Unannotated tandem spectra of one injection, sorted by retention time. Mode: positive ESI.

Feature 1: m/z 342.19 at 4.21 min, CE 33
325.18(999)

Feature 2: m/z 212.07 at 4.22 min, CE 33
195.05(999)

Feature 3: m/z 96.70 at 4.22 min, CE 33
68.95(5)
96.88(999)

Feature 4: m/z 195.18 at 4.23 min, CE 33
133.20(92)
134.09(999)
135.04(238)

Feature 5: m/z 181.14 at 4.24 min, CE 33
132.02(88)
132.95(651)
134.00(999)
134.93(233)
135.99(17)
148.95(64)
160.93(27)
162.20(70)
163.06(369)
164.01(36)

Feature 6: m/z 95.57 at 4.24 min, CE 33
66.91(3)
95.84(999)

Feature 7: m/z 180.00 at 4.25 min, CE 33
123.18(15)
131.08(17)
131.92(284)
132.99(999)
133.97(656)
134.96(79)
137.08(15)
147.08(26)
148.01(47)
149.19(13)
151.01(55)
152.24(36)
160.38(31)
161.05(81)
162.17(143)
163.11(997)
166.09(14)
180.08(31)

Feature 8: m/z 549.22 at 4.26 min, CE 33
172.15(88)
174.15(242)
190.02(600)
351.35(189)
352.00(999)
352.99(14)
530.41(20)
531.22(25)
532.08(116)

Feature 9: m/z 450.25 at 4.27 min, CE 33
433.40(999)

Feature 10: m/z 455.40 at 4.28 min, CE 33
239.06(74)
257.26(124)
265.81(38)
293.23(32)
301.19(35)
309.36(58)
310.80(44)
311.40(130)
327.23(999)
328.20(124)
367.30(177)
385.29(164)
386.40(56)
399.54(30)
411.19(484)
412.35(127)
436.64(100)
437.52(182)

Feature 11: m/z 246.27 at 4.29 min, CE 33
87.89(142)
102.01(131)
105.99(165)
184.28(11)
202.16(56)
228.26(999)
229.39(150)

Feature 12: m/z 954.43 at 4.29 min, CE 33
385.38(14)
595.65(11)
611.34(31)
623.40(10)
626.67(12)
627.50(93)
628.54(11)
639.54(76)
669.45(64)
760.51(99)
761.69(12)
792.44(999)
793.56(66)
830.87(26)
831.53(139)
921.72(11)
922.60(87)
923.53(13)

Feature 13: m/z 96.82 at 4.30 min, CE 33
95.86(999)
96.92(646)

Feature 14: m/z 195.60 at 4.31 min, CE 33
89.05(11)
133.17(17)
133.98(124)
135.12(71)
136.23(11)
149.04(13)
150.08(13)
153.01(12)
163.00(325)
163.97(999)
167.21(18)
168.11(12)
177.16(122)
178.07(75)
179.12(27)
181.07(17)
181.81(44)

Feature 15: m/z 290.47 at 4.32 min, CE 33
228.23(999)
229.28(160)
272.28(129)
273.28(31)

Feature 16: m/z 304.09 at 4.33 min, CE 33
111.05(22)
199.09(201)
267.39(15)
285.37(101)
286.88(999)

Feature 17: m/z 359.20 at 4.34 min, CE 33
312.29(78)
313.32(999)
314.32(44)
315.60(14)
316.49(58)
317.28(237)
318.32(16)
341.31(12)

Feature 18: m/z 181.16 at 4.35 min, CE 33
82.96(12)
97.18(51)
97.97(37)
107.11(11)
124.99(69)
131.98(64)
132.94(679)
134.05(999)
135.02(248)
136.01(18)
142.04(24)
148.27(17)
148.94(69)
160.86(28)
161.92(49)
163.00(392)
164.10(39)

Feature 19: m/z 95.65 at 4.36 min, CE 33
94.97(392)
95.95(999)

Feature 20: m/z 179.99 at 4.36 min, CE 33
96.96(46)
97.93(52)
124.59(31)
125.22(40)
131.96(310)
133.02(999)
134.00(540)
135.13(51)
136.91(32)
142.11(32)
147.02(51)
148.07(34)
151.06(75)
152.12(27)
161.09(109)
162.41(214)
163.15(799)
180.02(22)

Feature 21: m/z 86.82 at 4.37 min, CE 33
58.92(5)
68.95(14)
86.99(999)

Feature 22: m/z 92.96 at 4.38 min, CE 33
60.90(629)
75.57(11)
92.85(999)

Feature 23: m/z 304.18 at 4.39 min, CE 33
110.93(21)
199.09(219)
216.15(10)
234.03(26)
257.29(11)
267.35(12)
269.37(21)
272.09(12)
285.19(55)
286.35(229)
286.99(999)

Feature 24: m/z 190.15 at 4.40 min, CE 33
56.98(22)
77.80(80)
85.93(267)
115.81(19)
130.01(23)
133.05(21)
133.92(999)
134.98(77)
145.17(18)
148.01(284)
149.07(32)
156.86(43)
157.94(29)
161.10(18)
170.93(80)
172.04(97)
173.08(379)
190.00(102)

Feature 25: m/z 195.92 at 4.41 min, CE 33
134.04(35)
135.10(21)
148.90(11)
162.94(186)
163.91(999)
167.13(19)
168.11(18)
177.10(64)
178.03(48)
178.93(34)
181.66(62)

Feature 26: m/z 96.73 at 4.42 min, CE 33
95.80(999)
96.97(607)

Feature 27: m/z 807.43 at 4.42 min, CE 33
448.34(14)
460.39(15)
490.47(22)
492.36(32)
522.51(54)
595.56(11)
612.83(35)
613.45(361)
645.45(999)
652.46(33)
684.54(188)
757.42(11)
775.55(491)

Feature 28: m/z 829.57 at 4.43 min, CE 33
675.48(30)
676.42(34)
753.56(38)
754.62(22)
797.49(999)
798.51(409)

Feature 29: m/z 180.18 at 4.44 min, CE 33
97.86(50)
121.08(13)
123.02(20)
132.06(187)
133.04(955)
134.11(999)
135.12(208)
137.15(13)
145.08(10)
146.79(23)
147.93(33)
151.05(41)
151.97(12)
160.96(90)
162.08(71)
163.03(895)
180.08(30)

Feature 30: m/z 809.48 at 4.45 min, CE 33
522.38(13)
613.50(233)
614.45(139)
615.45(25)
645.53(186)
646.51(102)
647.60(15)
652.52(36)
653.48(20)
684.49(56)
685.50(36)
757.47(11)
758.50(10)
775.53(999)
776.51(601)
777.57(136)

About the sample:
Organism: Nicotiana tabacum
Method: LC-MS positive ion mode, Thermo LTQ
Material: leaf
Strain: White Burley
Title: M-CMV infected Nicotiana tabacum
Repository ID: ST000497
